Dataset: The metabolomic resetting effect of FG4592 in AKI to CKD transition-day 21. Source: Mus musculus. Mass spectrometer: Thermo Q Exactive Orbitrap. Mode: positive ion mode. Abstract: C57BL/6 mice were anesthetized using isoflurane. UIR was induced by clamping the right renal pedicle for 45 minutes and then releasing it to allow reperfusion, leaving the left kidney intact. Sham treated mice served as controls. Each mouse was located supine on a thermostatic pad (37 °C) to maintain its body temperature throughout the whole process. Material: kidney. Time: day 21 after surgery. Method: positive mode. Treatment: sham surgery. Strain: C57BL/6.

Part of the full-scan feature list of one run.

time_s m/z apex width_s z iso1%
526 270.1 2.4e5 9 - -
528 199.1 2.6e6 6 1 7
528 172.1 9.6e5 10 1 10
528 193.0 5.0e5 178 - -
528 114.1 4.7e5 17 - -
528 91.1 3.7e5 6 - -
528 181.1 3.4e5 5 - -
528 157.0 3.1e5 7 - -
528 152.1 2.2e5 30 - -
528 155.1 2.2e5 15 - -
530 132.1 3.7e6 20 - -
530 114.1 9.0e5 14 - -
530 224.1 7.2e5 9 - -
530 705.2 4.8e5 10 - -
530 705.1 3.3e5 17 - -
530 217.2 2.9e5 10 - -
530 141.1 2.7e5 15 - -
530 185.1 2.5e5 15 - -
530 769.1 2.0e5 10 - -
531 199.2 7.6e5 18 1 25
531 143.1 6.6e5 5 - -
531 129.1 4.0e5 216 - -
531 84.1 3.2e5 9 - -
531 139.0 2.9e5 40 - -
531 746.5 2.8e5 12 - -
531 769.2 2.7e5 11 - -
531 651.0 2.1e5 12 - -
532 123.1 1.0e6 12 - -
532 132.1 3.8e5 11 - -
532 814.1 3.2e5 8 - -
534 814.1 5.4e5 12 - -
534 138.1 5.0e5 196 - -
534 187.1 3.5e5 6 - -
534 140.1 3.4e5 126 - -
534 689.1 2.4e5 17 - -
536 205.1 2.2e6 21 1 14
536 746.3 2.9e5 26 - -
536 141.1 2.8e5 21 - -
536 169.1 2.7e5 11 - -
536 689.0 2.4e5 20 - -
536 120.0 2.4e5 8 - -
536 213.2 2.2e5 8 - -
537 204.1 3.2e6 6 1 9
537 129.1 6.3e5 23 - -
537 746.5 4.2e5 12 - -
537 224.1 3.9e5 6 - -
537 112.0 3.9e5 27 - -
537 746.1 2.7e5 17 - -
537 688.9 2.1e5 15 - -
539 120.1 8.5e5 129 1 15
539 208.1 6.0e5 9 1 17
539 107.1 5.7e5 53 - -
539 689.2 3.3e5 17 - -
539 814.3 3.0e5 9 - -
539 197.1 2.7e5 52 - -
539 99.1 2.5e5 30 - -
540 746.3 3.9e5 26 - -
540 174.1 3.1e5 29 - -
540 119.1 2.9e5 36 - -
540 705.3 2.7e5 18 - -
540 895.4 2.1e5 24 - -
540 137.1 2.1e5 15 - -
542 230.1 1.7e6 6 - -
542 116.1 1.5e6 40 - -
542 113.0 1.4e6 42 - -
542 199.2 7.2e5 20 - -
542 141.1 3.4e5 18 - -
542 689.3 2.8e5 17 - -
542 814.0 2.6e5 17 - -
542 845.9 2.6e5 12 - -
542 754.8 2.3e5 23 - -
542 814.4 2.2e5 30 - -
543 130.2 2.6e6 6 - -
543 205.1 2.2e6 5 1 14
543 101.1 1.8e6 15 - -
543 128.1 9.8e5 6 - -
543 151.1 5.1e5 9 1 15
543 101.1 4.3e5 15 - -
543 110.5 3.6e5 18 - -
543 138.1 3.4e5 9 - -
543 895.5 2.7e5 14 - -
543 154.1 2.5e5 21 - -
545 136.1 1.0e6 27 - -
545 220.1 2.6e5 8 - -
545 705.5 2.1e5 12 - -
545 222.1 2.1e5 26 - -
546 132.1 3.4e6 29 - -
546 187.1 3.2e5 14 - -
546 169.1 2.4e5 14 - -
546 211.1 2.1e5 6 - -
548 171.1 2.2e6 4 - -
548 128.1 1.0e6 7 - -
548 194.1 7.4e5 18 - -
548 224.1 7.3e5 15 1 15
548 151.1 5.2e5 20 - -
548 192.1 2.3e5 9 - -
548 100.1 2.1e5 15 - -
549 112.0 3.7e5 7 - -
549 746.6 3.1e5 9 - -
551 114.1 1.0e6 17 - -
551 171.1 5.3e5 61 - -
551 157.0 3.7e5 9 - -
551 152.1 2.4e5 18 - -
552 128.1 1.1e6 8 - -
552 199.2 7.3e5 20 - -
552 180.1 7.1e5 7 - -
552 158.1 5.4e5 90 1 15
552 88.1 4.3e5 27 - -
552 242.1 3.0e5 6 - -
552 185.1 2.5e5 26 - -
554 224.1 6.9e5 9 - -
554 222.1 5.8e5 6 - -
554 186.1 4.6e5 6 - -
554 223.1 4.3e5 8 - -
554 138.1 3.9e5 11 - -
554 150.1 3.3e5 93 - -
554 120.1 2.7e5 12 - -
554 191.1 2.6e5 13 - -
554 154.1 2.4e5 12 - -
554 199.0 2.1e5 214 - -
555 129.1 5.1e5 8 - -
555 187.1 3.1e5 8 - -
555 814.2 2.6e5 26 - -
557 119.1 3.2e5 50 - -
557 169.1 3.1e5 15 - -
558 171.1 2.2e6 14 - -
558 205.1 2.2e6 20 - -
558 101.1 1.9e6 16 - -
558 133.1 2.7e5 11 - -
558 688.9 2.7e5 16 - -
558 154.1 2.4e5 8 - -
558 211.1 2.2e5 12 - -
561 128.1 3.1e5 6 - -
561 830.3 2.6e5 8 - -
563 200.0 1.1e6 6 - -
563 101.1 4.4e5 11 - -
563 200.1 4.0e5 8 - -
563 146.1 3.9e5 24 1 18
563 129.1 3.1e5 12 - -
564 205.1 2.2e6 15 - -
564 109.1 7.5e5 6 - -
564 171.1 5.9e5 15 - -
564 208.1 3.5e5 9 - -
564 127.1 3.1e5 6 - -
564 150.1 2.9e5 8 - -
564 90.5 2.7e5 126 - -
564 436.2 2.2e5 9 - -
566 194.1 7.9e5 12 - -
566 110.5 4.1e5 17 - -
566 157.0 3.5e5 6 - -
566 188.1 2.8e5 6 - -
566 169.1 2.8e5 17 - -
566 170.1 2.3e5 9 - -
567 107.1 5.6e5 14 - -
567 132.1 5.3e5 11 - -
567 158.1 5.1e5 110 1 12
567 141.1 3.5e5 12 - -
567 152.1 2.5e5 30 - -
567 99.1 2.4e5 85 - -
569 136.1 1.1e6 41 - -
569 165.1 8.5e5 6 - -
569 199.2 7.1e5 26 - -
569 170.1 3.3e5 14 - -
569 226.2 3.1e5 6 1 23
569 245.1 2.6e5 8 - -
569 168.1 2.1e5 11 - -
571 238.1 6.9e5 6 - -
571 239.1 4.4e5 5 - -
571 130.5 2.2e5 8 - -
571 197.1 2.1e5 9 - -
572 171.1 2.1e6 12 1 12
572 194.1 8.3e5 13 - -
572 111.1 6.8e5 17 - -
572 129.1 5.4e5 20 - -
572 120.1 3.2e5 65 - -
572 185.1 2.6e5 24 - -
574 116.1 1.6e6 39 1 15
574 166.1 1.2e6 48 - -
574 144.1 1.2e6 6 - -
574 167.0 4.9e5 266 - -
574 157.0 4.5e5 10 - -
574 193.1 3.6e5 6 - -
574 125.1 2.7e5 41 - -
575 190.0 2.5e6 111 - -
575 224.1 6.6e5 12 1 16
575 112.0 5.2e5 20 - -
575 186.1 4.5e5 7 - -
575 146.1 4.2e5 41 - -
577 151.1 5.2e5 13 1 16
577 140.0 3.4e5 6 - -
577 237.2 3.3e5 27 - -
577 141.1 2.9e5 10 - -
577 135.0 2.2e5 7 - -
578 137.0 2.1e6 6 - -
578 187.1 3.4e5 18 - -
578 139.1 2.4e5 16 - -
578 172.2 2.2e5 9 - -
578 211.1 2.1e5 26 - -
579 155.0 3.7e6 6 1 5
579 207.1 4.6e5 10 - -
579 191.1 3.0e5 44 - -
581 174.2 1.6e6 6 - -
581 128.1 1.1e6 7 - -
581 144.1 6.8e5 39 - -
581 103.1 3.0e5 6 - -
581 179.1 2.6e5 19 - -
582 123.1 1.1e6 6 - -
582 224.1 7.4e5 6 - -
582 197.1 4.4e5 13 1 18
582 141.1 3.7e5 15 - -
582 221.2 2.5e5 12 - -
584 171.1 5.7e5 9 - -
584 129.1 5.3e5 17 - -
584 110.5 3.9e5 18 - -
584 187.1 3.0e5 17 - -
584 237.2 2.8e5 33 - -
584 168.1 2.2e5 24 - -
585 190.0 2.5e6 42 - -
585 113.0 1.5e6 33 - -
585 194.1 8.3e5 15 - -
585 199.2 7.9e5 26 - -
585 101.1 5.2e5 18 - -
585 185.1 2.9e5 23 - -
587 132.1 3.3e6 21 - -
587 171.1 2.3e6 19 - -
587 144.1 1.1e6 6 - -
587 130.1 6.9e5 9 1 13
587 107.1 5.5e5 15 - -
587 139.0 5.3e5 210 - -
587 160.1 3.1e5 188 - -
587 152.1 2.2e5 20 - -
588 205.1 2.3e6 27 - -
588 116.1 1.7e6 15 1 14
588 114.1 1.5e6 38 - -
588 270.2 9.3e5 5 - -
588 151.1 5.7e5 17 1 16
588 219.2 4.3e5 6 - -
588 252.2 3.1e5 6 - -
588 163.1 2.9e5 12 - -
588 179.1 2.9e5 14 - -
588 211.1 2.0e5 15 - -
590 263.2 3.6e6 5 - -
590 238.1 1.3e6 6 - -
590 200.0 1.0e6 8 - -
590 111.1 7.2e5 25 - -
590 232.2 5.1e5 9 1 13
590 157.0 4.9e5 9 - -
590 284.2 3.7e5 9 - -
590 200.1 3.3e5 6 - -
590 211.1 2.2e5 9 - -
590 217.2 2.1e5 41 - -
591 112.0 5.0e5 24 - -
591 141.1 3.8e5 6 - -
593 236.2 1.9e6 6 - -
593 144.1 1.2e6 25 - -
593 146.1 7.4e5 36 - -
593 130.1 6.6e5 14 - -
593 158.1 5.1e5 48 - -
593 188.1 3.5e5 6 - -
593 206.1 2.9e5 25 - -
595 136.1 1.1e6 10 - -
595 199.2 7.0e5 25 - -
595 132.1 4.4e5 17 - -
595 160.1 2.5e5 6 - -
595 119.1 2.4e5 26 - -
596 113.0 1.4e6 7 - -
596 154.0 5.7e5 6 - -
596 156.0 4.7e5 6 - -
596 244.1 4.1e5 7 - -
596 234.2 3.0e5 7 - -
596 168.1 2.1e5 12 - -
596 197.1 2.1e5 18 - -
597 205.1 2.2e6 6 - -
597 100.1 2.7e5 56 - -
597 179.1 2.6e5 148 - -
597 153.1 2.1e5 201 - -
599 306.3 3.4e6 6 - -
599 132.1 3.2e6 10 1 8
599 144.1 1.1e6 6 - -
599 128.1 1.1e6 41 - -
599 107.1 5.0e5 12 - -
599 141.1 4.3e5 23 - -
599 376.2 4.0e5 7 - -
599 169.1 2.8e5 6 - -
600 187.1 3.1e5 6 - -
600 172.2 2.1e5 33 - -
602 205.1 2.1e6 6 - -
602 200.0 1.1e6 12 - -
602 149.1 2.1e5 20 - -
603 132.1 2.8e6 6 1 9
603 194.1 8.0e5 77 - -
603 171.1 6.7e5 12 - -
603 111.1 5.9e5 9 - -
603 112.0 5.5e5 5 - -
603 122.5 4.9e5 177 - -
603 218.1 3.4e5 8 - -
603 154.0 2.4e5 41 - -
605 331.2 7.4e5 8 1 21
607 194.1 7.3e5 9 - -
607 130.1 6.4e5 12 - -
607 244.2 5.9e5 11 - -
607 599.5 4.3e5 11 1 38
607 200.9 4.0e5 14 - -
607 214.2 2.9e5 8 - -
607 198.2 2.4e5 6 - -
607 125.1 2.2e5 8 - -
607 211.1 2.0e5 15 - -
608 300.3 2.2e6 11 1 10
608 300.8 9.3e5 11 - -
608 200.5 8.3e5 12 - -
608 137.0 5.5e5 6 - -
608 112.0 5.1e5 6 - -
608 187.1 3.2e5 6 - -
608 198.1 3.0e5 6 - -
608 109.1 2.6e5 8 - -
610 132.1 3.0e6 8 1 7
610 205.1 2.1e6 11 - -
610 101.1 6.2e5 20 - -
610 151.1 5.5e5 15 - -
610 376.2 3.5e5 8 - -
610 182.1 2.9e5 8 - -
611 200.0 1.1e6 11 1 6
611 111.1 6.7e5 15 - -
611 129.1 6.3e5 17 - -
611 158.1 3.6e5 12 - -
611 174.2 2.8e5 32 - -
613 114.1 1.6e6 21 - -
613 119.1 3.0e5 41 - -
614 140.0 3.7e5 6 - -
614 140.1 2.9e5 8 - -
614 162.1 2.8e5 9 - -
614 117.1 2.2e5 16 - -
614 197.1 2.0e5 26 - -
616 101.1 7.1e5 21 - -
616 129.1 6.2e5 13 - -
616 191.1 3.3e5 27 - -
617 171.1 2.1e6 8 1 10
617 199.2 6.5e5 26 - -
617 141.1 3.6e5 13 - -
617 183.1 3.6e5 6 - -
617 237.2 2.8e5 13 - -
617 227.2 2.2e5 9 - -
619 132.1 3.4e6 9 - -
619 171.1 2.2e6 7 1 9
619 113.0 1.5e6 120 - -
619 200.0 1.1e6 6 - -
619 130.1 7.3e5 15 1 8
619 112.0 6.2e5 12 - -
619 141.1 3.5e5 7 - -
619 187.1 2.9e5 12 - -
620 222.2 3.9e6 7 - -
620 171.1 1.9e6 7 1 10
620 144.1 1.1e6 6 - -
620 123.1 1.0e6 9 - -
620 144.1 6.1e5 6 - -
622 300.1 3.7e6 6 - -
622 177.1 3.5e6 10 1 12
622 128.1 3.1e5 7 - -
623 177.1 3.8e6 9 1 11
623 89.5 4.9e5 103 - -
623 119.1 2.9e5 33 - -
623 168.1 2.2e5 33 - -
625 123.1 1.1e6 9 - -
625 146.1 3.7e5 9 - -
625 139.1 3.2e5 15 - -
625 191.1 3.1e5 26 - -
625 152.1 2.4e5 42 - -
626 114.1 1.7e6 18 1 9
626 200.0 1.0e6 9 - -
626 284.3 5.6e5 30 - -
626 132.1 4.5e5 10 - -
626 141.1 3.8e5 9 - -
626 206.1 2.8e5 6 - -
628 255.1 9.1e5 5 1 22
628 157.1 3.3e5 9 - -
628 187.1 3.2e5 21 - -
629 112.0 6.7e5 12 - -
629 107.1 5.3e5 32 - -
629 157.1 5.3e5 9 - -
629 292.2 4.4e5 5 - -
629 100.1 2.6e5 38 - -
629 169.1 2.6e5 52 - -
631 798.9 5.0e5 8 - -
631 151.1 4.8e5 6 - -
631 799.2 2.8e5 23 - -
631 211.1 2.1e5 23 - -
632 137.0 2.3e6 58 1 5
632 136.1 1.2e6 36 - -
632 123.1 1.0e6 9 - -
632 128.1 9.7e5 12 - -
632 200.1 9.1e5 6 - -
632 224.1 6.1e5 23 1 16
632 878.6 4.4e5 9 - -
632 193.1 4.0e5 9 - -
632 799.1 3.6e5 18 - -
632 976.4 3.4e5 9 - -
632 879.0 2.8e5 24 - -
632 799.1 2.6e5 8 - -
632 206.1 2.5e5 8 - -
632 194.1 2.1e5 79 - -
